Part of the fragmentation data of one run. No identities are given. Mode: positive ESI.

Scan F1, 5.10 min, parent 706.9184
<mzs>562.278 561.295 560.273 479.012 400.203 399.128 398.123 380.145</mzs>
<intensities>5 40 100 2 4 15 40 7</intensities>

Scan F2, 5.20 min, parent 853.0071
<mzs>850.595 709.370 708.404 707.444 706.442 400.168 399.118 398.160 381.257 380.132</mzs>
<intensities>9 3 21 77 100 3 13 27 2 4</intensities>

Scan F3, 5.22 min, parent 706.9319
<mzs>690.343 690.060 689.212 688.353 687.183 675.388 673.775 661.252 562.322 561.257 560.272 509.585 430.928 400.107 399.136 398.152 381.017 380.198</mzs>
<intensities>2 3 3 7 4 3 2 3 12 42 100 2 2 3 18 59 2 8</intensities>

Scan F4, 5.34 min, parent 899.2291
<mzs>897.530 882.132 881.320 880.890 880.272 879.490 879.129 861.358 540.942 468.045 453.965 452.034 450.084 449.055 448.049 433.992 432.047 414.030</mzs>
<intensities>22 21 29 25 27 21 26 17 15 47 27 16 63 16 24 19 100 31</intensities>

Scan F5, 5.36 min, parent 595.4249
<mzs>578.187 577.209 576.196 575.177 560.206 559.236 557.158 470.172 469.123 452.095 451.079 398.112 380.025 362.126 343.052 302.038 241.054 217.976</mzs>
<intensities>31 100 27 35 4 11 4 9 18 4 17 24 15 4 10 19 7 11</intensities>

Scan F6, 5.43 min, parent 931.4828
<mzs>467.034 466.066 449.148 448.068 433.088 432.088 430.096 415.114 414.082 412.059 400.106 396.107 378.158</mzs>
<intensities>23 100 2 14 3 17 10 5 23 3 2 4 2</intensities>

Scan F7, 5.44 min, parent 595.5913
<mzs>577.231 559.063 541.201 492.991 451.216 416.007 398.049 381.071 380.095 362.177 343.023 316.004 306.966 302.013 223.032 217.962 196.147 183.147</mzs>
<intensities>100 16 13 13 25 22 83 19 68 37 27 12 14 82 19 39 16 13</intensities>

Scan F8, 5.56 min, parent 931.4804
<mzs>913.430 911.414 488.085 486.020 484.053 482.063 481.066 480.115 472.064 470.045 467.044 466.077 464.975 463.993 448.032 432.062 430.065 414.034</mzs>
<intensities>5 7 5 4 15 17 7 12 10 12 5 100 4 8 12 15 9 21</intensities>

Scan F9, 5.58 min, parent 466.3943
<mzs>449.007 448.088 447.018 446.027 433.057 432.017 431.038 430.071 427.971 415.054 414.066 412.014 400.008 397.068 396.103 352.060 312.050 234.005</mzs>
<intensities>18 53 27 86 21 80 12 50 10 36 100 12 8 7 21 6 6 26</intensities>

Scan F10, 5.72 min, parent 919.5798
<mzs>902.404 900.437 884.424 489.012 488.055 487.100 486.092 485.103 484.057 472.093 471.088 470.101 469.046 468.084 456.048 455.116 454.092 444.131</mzs>
<intensities>3 5 3 3 15 32 100 4 5 9 3 13 4 6 3 3 19 5</intensities>

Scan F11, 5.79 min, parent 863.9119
<mzs>846.133 845.367 844.418 827.389 447.085 433.101 432.080 431.001 430.041 416.113 415.052 414.047 412.977 412.053 398.084 397.025 396.044 378.049</mzs>
<intensities>5 21 16 10 5 27 42 12 9 14 23 100 7 5 7 5 25 7</intensities>

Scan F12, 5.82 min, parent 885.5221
<mzs>883.470 867.422 866.376 865.344 470.021 455.064 454.050 452.030 450.999 450.123 436.096 435.036 434.031 433.015 432.066 416.061 414.059 380.087</mzs>
<intensities>21 12 15 16 40 17 100 41 15 28 25 13 25 31 52 21 38 13</intensities>

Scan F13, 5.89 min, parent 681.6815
<mzs>664.330 663.287 662.292 661.281 650.287 649.292 645.252 537.161 398.145 362.012 328.029 302.029 266.952 265.988 248.965 247.980 229.996 218.043</mzs>
<intensities>9 25 5 6 6 7 4 5 6 5 7 7 8 76 7 100 28 8</intensities>

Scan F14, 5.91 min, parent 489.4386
<mzs>473.097 471.101 469.991 455.140 453.121 442.912 428.907 416.046 399.099 398.078 380.048 363.052 350.039 328.001 302.009 236.975 222.992 217.994</mzs>
<intensities>20 30 23 14 23 14 18 37 23 100 32 24 22 14 59 28 18 37</intensities>

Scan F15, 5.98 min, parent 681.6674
<mzs>665.162 664.261 663.288 662.352 654.662 650.264 649.303 648.220 645.314 620.201 537.122 402.935 327.992 301.935 265.910 247.976 230.940 230.005</mzs>
<intensities>38 65 99 67 10 64 96 9 19 10 10 10 10 20 79 100 10 41</intensities>

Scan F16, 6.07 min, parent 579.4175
<mzs>563.234 562.221 561.240 560.196 544.203 543.208 542.114 525.128 454.189 453.124 423.120 422.094 400.113 398.049 382.103 380.074 363.983 225.049</mzs>
<intensities>5 36 100 7 5 18 3 3 3 6 4 9 3 3 15 3 4 3</intensities>

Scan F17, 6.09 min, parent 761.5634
<mzs>744.288 743.453 743.224 742.274 726.235 724.237 719.391 718.383 717.344 716.249 708.241 700.150 698.147 581.975 567.153 396.017 395.039 301.956</mzs>
<intensities>15 8 17 16 9 7 13 45 100 12 8 7 10 10 6 6 21 11</intensities>

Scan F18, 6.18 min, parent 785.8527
<mzs>769.368 768.324 767.370 750.351 749.362 671.204 660.295 659.284 642.250 641.288 587.177 559.290 426.015 425.020 370.071</mzs>
<intensities>10 35 100 6 13 4 11 27 2 8 6 3 4 14 3</intensities>

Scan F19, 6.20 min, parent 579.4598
<mzs>563.027 562.180 561.175 560.697 560.138 544.144 543.186 542.148 541.891 482.004 463.923 400.048 398.176 382.033 380.006 324.029 302.043 301.884</mzs>
<intensities>17 45 100 13 76 13 40 25 15 29 14 13 34 16 13 14 13 26</intensities>

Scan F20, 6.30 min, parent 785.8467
<mzs>769.331 768.333 767.383 765.445 750.407 749.386 671.212 661.313 660.259 659.298 641.232 588.219 587.228 461.155 426.006 425.049 370.952 369.945</mzs>
<intensities>14 46 100 3 6 22 3 3 15 25 7 2 3 3 3 16 3 8</intensities>

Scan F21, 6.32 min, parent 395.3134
<mzs>378.273 377.930 376.023 365.928 334.959 333.993 292.903 292.320 225.053 219.085 217.022 198.962 178.964 172.995 156.033 155.042 114.996 113.111</mzs>
<intensities>14 16 35 24 17 54 10 10 10 12 14 100 49 10 30 14 16 12</intensities>

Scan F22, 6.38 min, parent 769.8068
<mzs>753.303 752.303 751.356 733.329 715.365 709.414 673.238 571.207 561.228 553.220 543.236 535.216 532.219 525.233 500.104 499.096 354.010 335.987</mzs>
<intensities>13 39 100 30 16 12 11 15 11 38 11 11 13 21 14 42 40 30</intensities>

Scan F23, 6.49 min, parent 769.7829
<mzs>753.444 752.344 751.460 751.339 734.339 733.327 715.366 709.413 553.237 543.178 526.118 525.223 507.262 499.084 378.118 354.034 335.970 291.977</mzs>
<intensities>11 45 14 100 19 68 32 13 45 11 13 58 11 20 11 22 33 11</intensities>

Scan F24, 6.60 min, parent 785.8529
<mzs>769.313 768.325 767.355 766.282 765.412 750.412 749.381 659.294 587.166 545.073 467.098 449.023 398.072 370.975 369.978 352.960 352.000 285.947</mzs>
<intensities>6 26 62 3 6 3 7 4 3 4 3 3 4 18 100 5 28 15</intensities>

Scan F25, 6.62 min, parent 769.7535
<mzs>753.373 752.356 751.346 750.338 749.365 734.411 733.351 716.318 715.320 553.206 543.295 532.182 525.228 499.090 398.161 354.989 353.988 335.966</mzs>
<intensities>9 46 100 20 22 11 23 7 10 14 8 7 16 11 7 7 37 24</intensities>

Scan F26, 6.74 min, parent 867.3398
<mzs>436.055 434.898 434.363 434.028 417.094 416.049 415.093 399.126 398.106 381.079 380.072 362.114 319.998 302.009</mzs>
<intensities>2 5 5 6 16 100 4 3 20 4 12 6 5 12</intensities>

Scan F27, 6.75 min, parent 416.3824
<mzs>399.028 398.077 381.074 380.062 368.031 362.068 346.031 328.001 320.008 303.045 302.024 241.099 233.104 218.031 215.047 210.048 199.093 165.994</mzs>
<intensities>16 63 9 42 8 16 6 7 100 7 21 8 7 27 9 9 7 24</intensities>

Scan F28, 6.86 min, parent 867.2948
<mzs>435.086 434.773 434.385 434.095 430.101 417.063 416.069 415.014 400.080 399.100 398.109 381.106 380.071 362.080 320.113 302.050</mzs>
<intensities>2 4 3 12 3 18 100 3 3 6 31 4 26 5 7 9</intensities>

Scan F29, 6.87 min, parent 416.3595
<mzs>399.055 398.066 381.068 380.048 368.047 362.055 321.034 320.019 302.975 302.044 259.045 241.039 217.997 215.057 209.984 199.045 166.020 161.088</mzs>
<intensities>14 70 9 35 5 11 12 100 5 24 10 11 19 9 6 10 13 5</intensities>

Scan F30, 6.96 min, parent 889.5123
<mzs>457.073 456.088 455.159 454.155</mzs>
<intensities>18 100 15 51</intensities>

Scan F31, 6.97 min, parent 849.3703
<mzs>831.380 830.468 829.156 811.376 434.992 434.058 417.001 416.067 415.058 414.055 399.131 398.068 397.082 396.072 380.116 350.101 302.025 241.007</mzs>
<intensities>9 5 7 8 5 10 17 59 21 78 12 100 6 10 38 8 5 6</intensities>

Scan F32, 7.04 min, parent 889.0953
<mzs>457.071 456.069 455.074 454.087 436.168</mzs>
<intensities>8 61 43 100 2</intensities>

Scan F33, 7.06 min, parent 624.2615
<mzs>607.186 606.243 605.266 604.061 589.243 588.193 570.218 444.091 417.080 416.078 399.060 398.096 381.063 380.058 362.097 350.063 328.038 217.985</mzs>
<intensities>10 36 6 4 5 21 5 8 6 38 16 100 7 27 14 10 9 4</intensities>

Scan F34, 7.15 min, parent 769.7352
<mzs>752.426 751.359 749.391 381.999 370.967 369.955 354.003 352.972 351.916 335.991 333.920 309.980 286.948 285.961</mzs>
<intensities>5 14 2 2 12 100 12 6 31 7 3 2 3 16</intensities>

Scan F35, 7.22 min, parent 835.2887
<mzs>419.004 418.070 417.125 416.089 401.073 400.113 399.170 398.094 383.109 382.114 365.140 364.147 352.147 304.147 282.032 243.065</mzs>
<intensities>12 41 7 14 19 100 3 3 10 45 3 11 4 4 3 4</intensities>

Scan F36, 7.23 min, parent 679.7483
<mzs>662.297 661.347 619.348 601.303 584.195 583.206 499.108 478.112 471.124 453.153 445.131 435.114 419.037 398.081 380.115 328.048 264.998 264.009</mzs>
<intensities>39 100 17 13 15 29 23 19 26 20 9 11 13 22 17 15 11 84</intensities>

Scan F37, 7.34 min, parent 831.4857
<mzs>417.027 416.051 399.076 398.080 380.077 340.099</mzs>
<intensities>14 100 6 21 7 14</intensities>

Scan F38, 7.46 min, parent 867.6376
<mzs>435.153 434.777 434.362 434.030 417.055 416.067 415.163 399.101 398.083 381.071 380.065 362.103 352.150 328.016 272.095</mzs>
<intensities>6 6 4 23 19 100 3 18 73 6 26 6 3 5 3</intensities>

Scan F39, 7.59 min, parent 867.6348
<mzs>850.348 849.473 848.404 847.414 846.440 452.049 445.937 444.964 434.853 434.082 432.086 417.078 416.090 414.068 399.126 398.090 380.130 362.110</mzs>
<intensities>10 7 4 6 3 5 9 100 6 23 4 10 62 3 6 42 15 4</intensities>

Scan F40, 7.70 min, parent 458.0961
<mzs>441.057 440.096 399.054 398.056 381.090 380.059 370.036 362.049 286.042 275.021 258.990 241.030 223.070 218.033 215.046 203.987 199.052 166.035</mzs>
<intensities>5 15 14 100 10 23 5 19 6 7 9 14 6 29 13 8 16 18</intensities>

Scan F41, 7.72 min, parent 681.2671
<mzs>664.259 663.968 663.196 662.784 662.247 661.289 646.209 644.223 635.178 502.084 500.144 499.056 498.117 399.049 396.038 380.106 327.973 264.042</mzs>
<intensities>16 5 39 5 31 16 6 6 10 15 8 38 100 5 14 5 5 12</intensities>

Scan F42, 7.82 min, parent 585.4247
<mzs>568.135 567.082 544.080 543.099 406.993 389.994 388.984 371.008 364.010 363.001 347.981 346.997 345.997 305.040 304.007 260.957 259.999 178.984</mzs>
<intensities>7 16 11 26 7 26 100 7 10 55 5 17 39 11 21 6 12 8</intensities>

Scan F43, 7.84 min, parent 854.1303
<mzs>440.120 439.045 437.993 436.982 436.118</mzs>
<intensities>16 5 25 100 4</intensities>

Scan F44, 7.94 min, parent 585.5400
<mzs>568.103 567.133 544.172 543.110 527.106 406.986 390.012 388.968 370.939 363.984 362.978 347.017 345.993 305.017 303.988 262.951 259.974 179.002</mzs>
<intensities>11 22 6 32 5 5 23 100 5 8 50 18 46 11 16 10 15 10</intensities>

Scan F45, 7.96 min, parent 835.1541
<mzs>419.073 418.049 416.075 401.083 400.085 383.082 382.106 365.121 364.126 312.138 304.085 243.106</mzs>
<intensities>4 18 9 26 100 16 81 3 25 5 4 3</intensities>

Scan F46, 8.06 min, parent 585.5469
<mzs>568.126 567.115 544.115 543.093 406.957 389.969 388.959 364.022 363.018 347.016 345.962 305.073 304.004 263.022 260.988 260.009 208.050 179.015</mzs>
<intensities>12 25 8 24 6 23 100 10 51 13 40 11 20 6 5 11 4 5</intensities>

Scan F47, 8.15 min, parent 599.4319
<mzs>566.163 558.083 557.103 555.107 530.075 403.984 402.976 377.989 377.027 362.018 360.989 360.026 359.003 335.029 318.004 317.019 298.970 276.989</mzs>
<intensities>17 29 100 8 8 20 78 15 67 15 77 17 22 14 20 10 10 12</intensities>

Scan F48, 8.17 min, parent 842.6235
<mzs>825.365 824.397 823.274 822.364 806.419 797.358 796.411 791.419 790.390 779.389 778.445 764.392 646.281 594.238 428.039 396.078 394.994 318.151</mzs>
<intensities>71 100 23 26 14 18 34 29 52 15 22 16 16 30 17 44 60 23</intensities>

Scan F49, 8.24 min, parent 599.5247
<mzs>582.123 581.187 580.197 562.248 558.062 557.071 530.110 403.957 402.955 377.950 376.952 361.962 360.978 358.988 335.053 319.011 317.983 276.963</mzs>
<intensities>18 45 86 12 26 100 13 14 69 10 71 12 51 19 12 9 18 11</intensities>

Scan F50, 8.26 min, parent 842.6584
<mzs>825.363 824.410 823.395 823.092 822.447 807.414 806.342 805.506 797.291 791.423 790.308 789.294 779.486 778.368 428.034 410.066 394.969 318.112</mzs>
<intensities>100 92 47 19 26 53 17 23 13 13 13 9 12 13 11 10 42 9</intensities>

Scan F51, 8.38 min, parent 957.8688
<mzs>940.241 939.477 938.548 937.517 912.686 911.643 911.323 895.437 774.486 731.513 730.497 572.304 571.251 544.216 543.168 542.193 540.178 524.061</mzs>
<intensities>7 17 23 14 13 22 7 7 9 9 18 15 17 9 29 100 11 5</intensities>

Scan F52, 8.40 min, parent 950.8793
<mzs>933.444 932.510 931.440 917.408 916.552 914.356 904.328 903.356 616.301 616.134 599.150 598.209 563.147 562.203 536.190 535.234 534.180 533.169</mzs>
<intensities>40 51 49 14 10 13 11 17 10 17 12 14 15 33 20 100 11 20</intensities>

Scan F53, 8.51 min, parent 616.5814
<mzs>599.149 598.172 580.151 521.043 520.067 480.013 461.989 437.989 398.978 397.963 397.106 396.078 383.036 379.959 378.042 360.088 348.122 260.957</mzs>
<intensities>10 41 8 12 53 10 12 10 18 100 9 37 6 7 11 6 6 16</intensities>

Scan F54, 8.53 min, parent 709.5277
<mzs>693.132 692.319 691.274 690.343 689.266 573.116 414.021 399.115 398.041 381.067 380.095 363.092 362.068 352.081 311.936 295.053 292.010 241.088</mzs>
<intensities>3 13 39 16 4 3 11 5 28 20 100 4 11 5 17 4 3 6</intensities>

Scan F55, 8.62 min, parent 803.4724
<mzs>403.115 402.070 385.064 384.096 367.118 366.105 296.029 284.025</mzs>
<intensities>2 14 23 100 21 94 5 3</intensities>

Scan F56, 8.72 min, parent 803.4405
<mzs>786.443 785.477 784.505 784.317 783.421 770.390 768.425 767.446 765.401 402.082 400.094 396.035 385.072 384.099 367.081 366.080 344.192 296.035</mzs>
<intensities>19 63 10 25 26 8 9 20 12 32 21 9 22 100 20 98 8 12</intensities>

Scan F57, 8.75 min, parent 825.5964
<mzs>809.380 808.444 807.474 806.422 805.583 790.370 789.456 789.280 788.353 787.474 775.246 625.232 425.086 424.080 411.989 395.938 395.011 394.140</mzs>
<intensities>12 42 73 62 9 8 8 12 14 8 10 8 30 100 19 7 13 7</intensities>

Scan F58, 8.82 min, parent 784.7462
<mzs>768.317 767.428 766.977 766.320 765.499 764.437 748.319 671.258 604.130 603.223 586.215 585.251 400.046 399.095 398.053 369.940 368.978 328.039</mzs>
<intensities>17 63 10 100 31 21 10 8 7 24 39 64 8 15 32 21 89 16</intensities>

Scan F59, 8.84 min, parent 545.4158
<mzs>528.969 528.097 527.238 512.993 503.932 502.983 501.912 496.126 487.922 486.924 471.925 470.939 469.940 459.962 458.885 441.861 429.796 428.903</mzs>
<intensities>7 13 20 7 5 23 69 6 8 40 22 100 38 10 17 6 8 34</intensities>

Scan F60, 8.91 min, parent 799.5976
<mzs>401.072 400.064 383.023 382.104 365.078 364.062</mzs>
<intensities>20 100 5 24 2 4</intensities>

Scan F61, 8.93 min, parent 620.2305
<mzs>603.162 602.200 601.221 600.203 589.291 588.107 585.228 584.175 567.200 566.111 531.967 523.965 480.138 479.099 466.009 453.102 437.052 381.979</mzs>
<intensities>32 100 46 64 8 8 11 19 13 21 8 14 21 24 12 18 10 23</intensities>

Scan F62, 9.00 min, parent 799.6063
<mzs>797.519 783.467 782.323 781.479 780.384 764.237 754.290 684.274 562.112 483.026 404.064 403.094 401.070 400.070 397.964 383.027 382.149 366.036</mzs>
<intensities>7 5 16 50 23 8 5 5 5 4 5 5 12 100 5 7 24 5</intensities>

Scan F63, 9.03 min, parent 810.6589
<mzs>793.397 792.427 630.254 629.229 613.296 612.240 611.275 399.094 398.090 396.013 395.017 380.099 334.044 329.055 328.061 302.071</mzs>
<intensities>22 32 6 13 2 37 75 9 25 20 100 2 2 2 14 3</intensities>

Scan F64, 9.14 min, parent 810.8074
<mzs>793.386 792.422 791.469 790.433 630.242 629.297 613.279 612.245 611.262 609.253 415.071 399.142 398.079 397.011 395.998 394.998 328.059 302.043</mzs>
<intensities>23 41 8 8 5 18 9 36 75 4 3 6 29 4 22 100 17 4</intensities>

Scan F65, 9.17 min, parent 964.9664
<mzs>948.525 947.516 946.550 945.523 944.638 928.494 766.392 765.380 551.194 550.159 549.154 533.195 531.079 514.095 513.135 396.053 352.026 294.995</mzs>
<intensities>14 48 68 20 16 13 19 53 17 19 64 30 26 34 100 35 23 21</intensities>

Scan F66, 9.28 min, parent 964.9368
<mzs>948.539 947.453 946.545 946.332 945.605 945.452 928.359 918.514 782.456 767.331 765.405 551.135 549.148 533.154 515.071 513.067 396.038 352.020</mzs>
<intensities>54 74 34 86 19 100 20 19 23 33 47 48 52 73 28 57 20 49</intensities>

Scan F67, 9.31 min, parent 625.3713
<mzs>607.204 606.177 589.221 588.200 447.898 446.958 429.962 428.933 404.018 402.994 384.967 344.967 299.935 247.965 232.946 225.037 207.016 183.032</mzs>
<intensities>9 20 9 20 3 7 14 58 27 100 3 5 6 4 4 4 4 12</intensities>

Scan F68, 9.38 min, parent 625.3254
<mzs>609.147 606.318 606.155 605.831 593.124 588.166 581.128 580.088 439.084 430.901 430.007 429.013 404.923 403.948 402.993 392.892 286.947 224.880</mzs>
<intensities>11 11 24 9 12 17 12 9 11 10 13 66 24 17 100 24 12 11</intensities>

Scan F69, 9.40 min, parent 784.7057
<mzs>768.307 767.369 766.553 766.268 765.484 764.295 749.286 748.353 747.456 701.338 673.023 666.441 666.244 650.090 547.035 385.079 384.058 370.001</mzs>
<intensities>33 100 28 38 63 13 16 30 24 13 17 19 14 16 13 17 74 33</intensities>

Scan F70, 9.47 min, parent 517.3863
<mzs>462.985 461.969 460.980 419.001 417.986 416.976</mzs>
<intensities>4 23 100 2 14 44</intensities>

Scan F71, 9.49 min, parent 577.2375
<mzs>560.219 559.093 557.115 546.117 544.178 529.303 511.022 496.121 495.751 482.053 459.991 455.366 425.967 396.013 394.969 324.991 315.959 283.022</mzs>
<intensities>15 6 6 4 4 6 5 14 8 5 4 4 11 46 100 4 5 5</intensities>

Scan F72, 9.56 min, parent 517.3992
<mzs>463.008 461.931 460.962 418.983 417.968 416.961</mzs>
<intensities>3 25 100 3 15 52</intensities>

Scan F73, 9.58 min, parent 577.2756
<mzs>560.056 558.123 542.087 539.178 500.220 494.527 486.084 476.147 447.241 445.150 440.086 409.914 396.105 394.983 368.067 352.905 294.991 283.178</mzs>
<intensities>11 18 12 9 8 19 8 11 7 11 8 7 29 100 10 7 8 7</intensities>

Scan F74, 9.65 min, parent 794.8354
<mzs>776.489 776.333 775.460 774.442 615.317 614.278 613.282 596.282 595.266 417.077 396.992 396.005 394.990 383.137 382.095 313.088 312.047</mzs>
<intensities>2 5 3 3 4 19 55 10 17 3 2 26 100 10 28 3 16</intensities>

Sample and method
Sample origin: Fungi
MS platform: amaZon X
Preparation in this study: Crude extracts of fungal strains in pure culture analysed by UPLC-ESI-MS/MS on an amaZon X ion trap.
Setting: root endosphere isolate
Material: crude extract of pure fungal culture
Method: UPLC-ESI-MS/MS, amaZon X
Study: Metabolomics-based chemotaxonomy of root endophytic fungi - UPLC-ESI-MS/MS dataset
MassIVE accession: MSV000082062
